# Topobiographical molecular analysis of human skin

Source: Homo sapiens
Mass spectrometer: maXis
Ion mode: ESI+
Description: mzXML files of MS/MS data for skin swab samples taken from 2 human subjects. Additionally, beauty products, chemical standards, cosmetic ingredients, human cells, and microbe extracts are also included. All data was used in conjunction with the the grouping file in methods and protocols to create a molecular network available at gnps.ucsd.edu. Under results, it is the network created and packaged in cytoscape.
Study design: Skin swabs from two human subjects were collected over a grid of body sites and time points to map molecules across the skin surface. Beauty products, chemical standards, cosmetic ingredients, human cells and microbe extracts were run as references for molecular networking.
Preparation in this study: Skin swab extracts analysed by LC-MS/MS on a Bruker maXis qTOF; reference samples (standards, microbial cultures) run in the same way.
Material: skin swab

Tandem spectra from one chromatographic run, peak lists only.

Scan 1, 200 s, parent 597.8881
strong (>30%): 151.040 247.128 265.144 283.149 287.151 437.232 589.344 589.844
medium (5-30%): 89.058 97.029 129.061 133.086 161.058 169.052 201.010 228.131 235.147 239.149 257.094 295.077 349.184 371.233 393.211 400.111 454.752 549.294 583.514 596.322

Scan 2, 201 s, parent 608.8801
strong (>30%): 597.856 598.358 600.334 600.843 606.371 606.869 607.375
medium (5-30%): 111.043 133.086 177.111 261.130 265.135 305.157 313.092 331.175 371.251 393.208 411.135 437.235 461.274 481.262 525.289 565.277 569.316 589.848 598.860 601.344 601.844

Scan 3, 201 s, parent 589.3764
strong (>30%): 133.085 149.095 177.113 239.146 243.126 253.150 273.126 277.099 365.133 426.255 470.263 482.251 504.322 536.310 545.312 567.820 578.317 586.826 586.991 587.336 587.848
medium (5-30%): 99.040 120.084 121.095 157.091 278.090 305.176 415.127

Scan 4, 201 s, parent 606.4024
strong (>30%): 133.087 305.158 365.145 393.208 525.283 597.857 598.361 599.353 600.332 600.837
medium (5-30%): 151.098 155.077 217.104 218.108 261.137 349.181 352.206 363.212 395.223 406.684 437.240 442.172 481.266 499.082 505.678 540.282 598.854 601.326

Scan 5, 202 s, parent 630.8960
strong (>30%): 133.086 619.871 620.370 622.350 622.848 623.350 628.383 628.888 629.385
medium (5-30%): 111.045 131.069 155.070 177.110 199.100 221.147 243.119 261.131 283.171 287.145 349.184 371.166 393.212 419.235 437.237 481.270 492.286 611.358 620.882

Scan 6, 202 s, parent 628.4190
strong (>30%): 305.158 437.238 619.867 620.372 622.347 622.848
medium (5-30%): 125.059 133.067 133.086 173.078 217.108 261.131 265.148 327.202 349.181 393.207 438.253 477.222 482.259 503.233 547.271 608.818 611.361 620.872 621.376 621.880 623.353 623.859

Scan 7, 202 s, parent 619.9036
strong (>30%): 133.084 177.112 305.143 337.099 353.078 437.239 611.357 611.860 612.348 617.344
medium (5-30%): 99.050 117.088 153.054 184.146 199.096 217.099 311.137 323.145 331.178 393.216 394.215 415.194 435.153 472.275 481.265 519.174 521.254 614.359

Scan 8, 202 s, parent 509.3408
strong (>30%): 437.220 492.279 500.798 501.303 503.277
medium (5-30%): 133.083 139.066 203.144 216.134 249.139 251.069 265.145 313.150 319.103 347.087 361.119 370.175 393.210 404.102 408.153 415.062 417.244 435.209 436.226 463.998 488.994 499.238 499.856

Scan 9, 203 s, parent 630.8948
strong (>30%): 619.869 620.371 622.349 628.383 628.883 629.384
medium (5-30%): 111.044 133.085 137.061 155.070 177.112 199.094 217.106 219.119 261.133 287.148 393.209 437.236 481.261 525.280 569.329 611.359 611.857 612.352 620.872 622.853 623.343 623.832

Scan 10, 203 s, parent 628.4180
strong (>30%): 133.087 393.208 437.235 619.872 620.377 622.344 622.851
medium (5-30%): 95.051 111.043 123.081 131.072 239.146 243.126 261.131 262.171 283.176 305.156 327.197 349.186 371.229 438.236 481.264 526.294 570.339 576.790 608.806 611.359 620.872

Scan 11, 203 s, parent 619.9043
strong (>30%): 133.088 137.064 140.081 141.092 157.096 169.091 177.115 179.071 211.069 297.161 307.157 333.169 337.105 365.148 365.200 479.239 481.263 611.356 611.871 617.339 618.217 618.287
medium (5-30%): 182.072 207.059 261.129 330.110 391.170 394.206

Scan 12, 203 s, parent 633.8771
strong (>30%): 622.350 622.854 630.858 631.358 631.864
medium (5-30%): 133.085 162.089 199.094 217.107 221.147 245.151 261.135 269.086 288.682 305.155 349.183 351.187 393.209 437.240 463.256 481.260 525.285 565.285 589.846 623.348 624.880 630.332 632.366

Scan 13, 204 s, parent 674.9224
strong (>30%): 133.087 663.901 672.409 672.912 673.412
medium (5-30%): 113.060 123.070 131.069 161.096 177.109 181.057 217.103 239.157 261.138 335.167 365.140 393.213 437.229 438.243 481.270 525.279 592.311 652.113 664.398 666.373 666.884 667.425 671.350

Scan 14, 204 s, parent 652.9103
strong (>30%): 641.886 644.361 650.398 650.899 651.400
medium (5-30%): 89.058 111.045 125.056 133.085 155.069 177.112 221.135 261.128 265.163 287.148 305.159 337.104 337.141 338.120 393.213 415.195 437.236 525.283 633.868 642.387 642.881 644.864 645.361

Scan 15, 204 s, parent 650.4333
strong (>30%): 133.086 177.115 337.104 337.137 419.225 437.239 481.262 641.880 642.384 644.359 644.857 645.364
medium (5-30%): 113.060 155.069 199.094 219.123 239.148 261.135 305.159 338.107 349.181 353.222 435.216 525.295 633.878 635.323 642.887 643.875

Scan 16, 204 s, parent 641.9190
strong (>30%): 133.084 137.062 155.070 261.129 305.150 327.697 331.173 371.229 633.368 633.866 639.351
medium (5-30%): 113.059 163.073 181.048 195.131 243.123 258.144 313.174 327.215 335.172 362.167 403.160 403.200 449.244 481.264 611.770 639.170 639.848

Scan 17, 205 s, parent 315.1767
strong (>30%): 149.060 211.075 279.138 280.142
medium (5-30%): 102.049 103.053 105.033 107.050 115.054 116.060 128.063 130.077 130.986 131.048 132.057 133.067 153.067 161.099 185.097 199.077 212.075 234.986 237.092 241.087 251.105 257.853 283.142 297.147

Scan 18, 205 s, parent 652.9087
strong (>30%): 641.884 642.386 644.359 644.863 650.396 650.899 651.403
medium (5-30%): 111.044 133.087 177.117 217.101 283.180 305.156 337.101 338.108 350.189 392.174 393.209 437.234 482.276 569.307 613.330 633.364 633.867 642.884 643.892 645.372 647.962

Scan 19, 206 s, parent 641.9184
strong (>30%): 133.086 141.066 151.079 153.058 167.070 176.104 177.116 181.051 187.096 261.136 301.181 306.080 331.173 350.179 353.158 415.715 417.151 419.176 437.232 457.559 481.252 524.006 565.293 598.336 600.317 604.680 633.366 633.871

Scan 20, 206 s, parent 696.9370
strong (>30%): 133.086 437.235 481.262 685.900 687.406 688.886 694.420 694.923 695.418
medium (5-30%): 134.092 141.087 155.071 243.123 349.188 352.221 375.195 383.190 390.451 393.214 416.120 423.305 453.214 498.514 545.294 686.909 688.383 694.034 694.229

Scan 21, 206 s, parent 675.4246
strong (>30%): 133.085 663.898 666.377 666.871 672.411 672.913 673.416
medium (5-30%): 177.112 199.096 217.101 239.149 243.120 261.134 287.149 305.159 349.186 365.136 375.200 393.210 437.234 438.242 481.264 482.265 525.282 653.331 664.397 664.899 673.920

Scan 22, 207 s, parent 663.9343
strong (>30%): 111.043 137.060 288.149 323.144 335.185 351.179 393.208 437.234 655.381 655.885 661.859
medium (5-30%): 127.039 144.091 146.083 184.111 226.090 239.155 243.117 327.198 399.100 415.257 481.255 548.800 551.300 653.368 656.885 658.748 660.868

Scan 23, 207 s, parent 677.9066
strong (>30%): 674.884 675.387 675.889 676.392
medium (5-30%): 133.085 145.080 173.078 261.129 337.103 349.189 351.211 365.138 365.189 366.144 393.207 394.217 437.241 481.265 525.287 526.290 609.309 666.375 666.878 667.370 667.875 674.358
weak (<5%): 251.123 305.157

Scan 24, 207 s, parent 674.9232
strong (>30%): 672.409 672.911 673.416
medium (5-30%): 95.049 111.042 133.085 175.092 177.114 265.135 265.162 305.158 349.187 350.193 365.132 393.212 437.239 463.253 481.264 507.286 655.382 655.893 663.893 664.399 664.898 666.372 666.873 667.381
weak (<5%): 181.049

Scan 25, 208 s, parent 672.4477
strong (>30%): 133.086 137.060 177.111 195.125 261.129 349.182 393.207 437.237 481.258 523.269 525.278 569.312 663.897 664.400 664.889 666.378
medium (5-30%): 103.092 129.052 181.049 188.105 219.968 568.683 611.663 655.398 666.864 666.951 669.337 669.943

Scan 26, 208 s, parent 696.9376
strong (>30%): 694.427 694.924 695.424
medium (5-30%): 111.041 113.060 133.086 155.071 177.113 181.085 199.095 239.152 287.156 349.181 375.203 393.209 433.201 437.236 459.215 481.275 569.327 674.861 677.401 685.910 686.412 686.910 688.388 688.890 692.682

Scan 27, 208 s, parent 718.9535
strong (>30%): 133.086 716.439 716.940
medium (5-30%): 111.044 137.060 145.052 177.112 188.112 206.108 217.103 261.130 287.152 325.092 394.213 421.145 440.226 463.253 477.231 521.270 569.319 623.173 677.094 695.002 696.373 709.125 715.445 715.854 717.447

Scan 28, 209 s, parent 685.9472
strong (>30%): 133.086 166.090 221.136 437.237 677.391 677.892
medium (5-30%): 101.067 113.062 122.066 186.122 193.121 214.113 259.113 267.149 283.172 373.167 384.113 393.216 407.258 416.266 420.222 490.173 500.656 570.313 641.389 656.374 676.902 682.858

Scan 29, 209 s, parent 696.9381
strong (>30%): 694.423 694.926
medium (5-30%): 133.086 155.071 177.114 217.098 221.138 239.151 240.151 243.123 261.131 305.162 332.186 349.186 419.230 435.219 437.234 481.257 482.275 525.286 685.910 686.413 686.908 687.417 688.388 688.886 689.395 695.424

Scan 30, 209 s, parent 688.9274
strong (>30%): 685.909 686.409 686.913
medium (5-30%): 102.065 133.086 149.027 149.095 177.114 217.108 289.162 305.158 318.102 349.181 373.169 393.210 394.208 437.233 445.187 481.262 484.231 525.291 632.888 634.391 655.921 677.404 677.901 686.329 687.404

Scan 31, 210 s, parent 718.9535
strong (>30%): 716.435 716.935 717.435
medium (5-30%): 113.064 131.070 133.084 177.112 181.049 199.098 287.147 305.155 325.091 349.186 371.222 373.167 393.210 437.237 459.276 481.262 569.316 700.406 707.926 708.422 708.926 709.410 710.395 710.905 711.403

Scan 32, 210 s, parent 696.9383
strong (>30%): 133.086 613.339 694.421 694.929 695.432
medium (5-30%): 91.047 109.070 134.086 169.086 177.113 195.123 261.137 283.177 287.147 290.173 349.185 419.227 437.227 481.261 525.290 569.320 649.202 686.394 688.375 688.893 689.360 690.919 695.234

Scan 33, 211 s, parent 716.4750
strong (>30%): 133.084 177.112 181.044 305.155 437.231 481.262 569.313 707.922 708.417 708.930 710.401
medium (5-30%): 99.044 166.087 253.147 262.146 343.105 349.182 367.204 393.206 416.266 419.230 482.266 525.289 613.330 699.432 709.419 710.901 711.411

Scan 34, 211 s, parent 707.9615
strong (>30%): 133.085 137.061 144.074 193.090 283.180 287.142 305.152 365.136 366.143 540.176 699.400 705.352
medium (5-30%): 167.032 195.126 217.102 228.124 260.128 299.132 322.118 326.134 341.164 350.183 507.288 522.800 566.759 629.222 698.654 704.357

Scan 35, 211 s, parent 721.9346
strong (>30%): 718.911 719.411 719.916
medium (5-30%): 133.085 155.067 166.101 181.049 261.127 331.178 349.184 394.218 437.234 481.264 525.280 569.310 710.390 710.897 711.397 718.380 720.413
weak (<5%): 99.042 137.060 243.124 305.159 482.264 490.300 566.669 635.316

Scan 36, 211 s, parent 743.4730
strong (>30%): 740.927 741.426
medium (5-30%): 133.087 186.126 199.095 239.148 253.175 286.137 327.145 331.174 349.185 393.212 437.235 481.259 525.283 537.563 621.545 631.713 644.131 648.321 670.333 690.417 732.421 732.912 739.447 740.401 741.231 741.926

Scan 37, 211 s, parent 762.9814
strong (>30%): 481.261 525.281 569.312 760.463 760.964 761.462
medium (5-30%): 131.071 133.086 145.068 158.115 177.112 183.141 189.127 193.115 210.111 218.091 246.195 379.974 393.211 419.202 429.253 437.230 632.328 751.931 752.452 752.947 754.433 754.945

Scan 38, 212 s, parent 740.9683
strong (>30%): 738.448 738.951
medium (5-30%): 111.043 113.062 133.085 177.110 217.104 243.124 261.122 287.147 306.162 349.181 371.227 375.206 376.197 393.209 415.192 437.240 481.260 521.265 525.295 695.233 729.933 730.432 732.411 732.913 739.214 739.455

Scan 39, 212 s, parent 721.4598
strong (>30%): 718.910 719.407 719.916
medium (5-30%): 133.087 155.070 177.110 181.050 193.046 195.065 216.075 239.143 261.123 331.177 349.178 375.202 525.287 526.291 530.616 558.347 569.306 613.339 651.412 668.884 709.431 710.399 710.895 711.414 719.085

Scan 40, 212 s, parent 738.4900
strong (>30%): 133.085 177.113 287.150 393.214 437.238 481.265 525.287 729.931 730.431 732.415
medium (5-30%): 117.092 151.085 243.119 265.164 283.178 305.158 329.209 345.160 373.188 391.166 394.209 521.255 547.268 569.313 591.299 721.428 723.378 730.941

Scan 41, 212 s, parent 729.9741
strong (>30%): 89.060 99.042 133.087 137.069 155.070 177.116 178.117 181.046 305.160 321.230 335.033 343.101 349.184 371.231 373.182 393.212 437.236 463.252 532.624 548.204 577.306 577.354 588.856 620.821 685.916 721.428 722.411 723.434

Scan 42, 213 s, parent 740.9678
strong (>30%): 133.086 738.448 738.948 739.455
medium (5-30%): 91.054 177.113 239.147 305.159 331.170 349.185 371.227 375.204 381.191 393.209 437.234 481.259 482.266 525.288 526.299 570.322 657.359 729.937 730.435 730.939 732.913 738.377 739.225 739.316

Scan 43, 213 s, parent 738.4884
strong (>30%): 133.085 177.111 219.125 243.127 261.131 283.169 305.159 343.105 437.235 481.260 525.288 729.927 730.440
medium (5-30%): 111.047 134.087 144.074 147.106 216.134 235.129 239.155 295.187 349.177 397.118 403.239 509.247 599.576 732.836 733.421

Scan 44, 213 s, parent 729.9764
strong (>30%): 131.069 133.085 153.099 175.113 181.078 182.074 187.133 202.054 226.117 231.137 255.083 282.099 283.167 287.153 355.868 391.170 393.212 422.172 431.202 468.290 481.269 488.189 523.650 569.305 632.862 692.884 721.940 722.929

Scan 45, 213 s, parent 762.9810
strong (>30%): 133.084 760.459 760.961 761.463
medium (5-30%): 131.064 167.109 177.109 179.095 217.102 243.122 261.130 284.183 327.209 349.180 371.223 375.204 393.203 419.232 463.251 481.264 525.289 569.319 741.374 751.945 752.461 754.437 754.929 760.589

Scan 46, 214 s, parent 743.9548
strong (>30%): 740.927 741.432 741.935
medium (5-30%): 89.058 91.051 95.051 133.085 141.090 144.071 145.099 151.099 189.160 195.125 221.136 254.185 283.175 437.234 481.266 500.288 516.599 525.282 569.313 636.328 699.436 732.414 732.911 734.413 742.428

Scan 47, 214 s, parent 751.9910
strong (>30%): 95.049 111.041 120.089 133.084 137.059 155.068 164.065 175.101 177.116 239.151 286.130 287.056 291.095 337.863 344.229 435.275 436.695 454.196 463.251 569.333 572.039 666.226 681.357 720.632 733.288 744.431 748.912 749.415

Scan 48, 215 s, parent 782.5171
strong (>30%): 95.086 109.064 133.085 151.075 177.114 181.047 215.147 221.142 242.119 287.147 305.157 328.208 349.180 363.708 393.207 406.748 437.234 481.266 525.279 569.315 613.343 613.403 620.346 635.325 768.998 773.964 774.468 774.962

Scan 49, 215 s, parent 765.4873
strong (>30%): 177.112 762.941 763.437 763.940
medium (5-30%): 113.063 121.067 133.085 147.043 151.099 181.046 213.120 225.105 239.149 306.160 315.208 339.123 347.172 399.074 406.912 416.270 419.159 481.263 525.284 561.847 567.948 753.234 761.035 761.464

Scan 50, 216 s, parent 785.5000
strong (>30%): 133.085 782.471 782.974 783.476
medium (5-30%): 166.090 177.112 193.100 261.131 273.125 283.178 305.152 307.173 309.155 349.178 365.134 393.215 437.237 481.260 482.266 505.251 525.288 548.939 552.319 569.315 617.246 657.365 783.246 783.977

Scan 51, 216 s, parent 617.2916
strong (>30%): 100.118 121.069 127.072 173.135 219.075 240.155 263.057 268.164 269.210 277.040 284.166 295.190 315.081 349.194 361.216 382.470 401.254 405.234 422.888 464.949 501.711 522.177 526.708 531.853 554.398 585.556 600.356 614.751
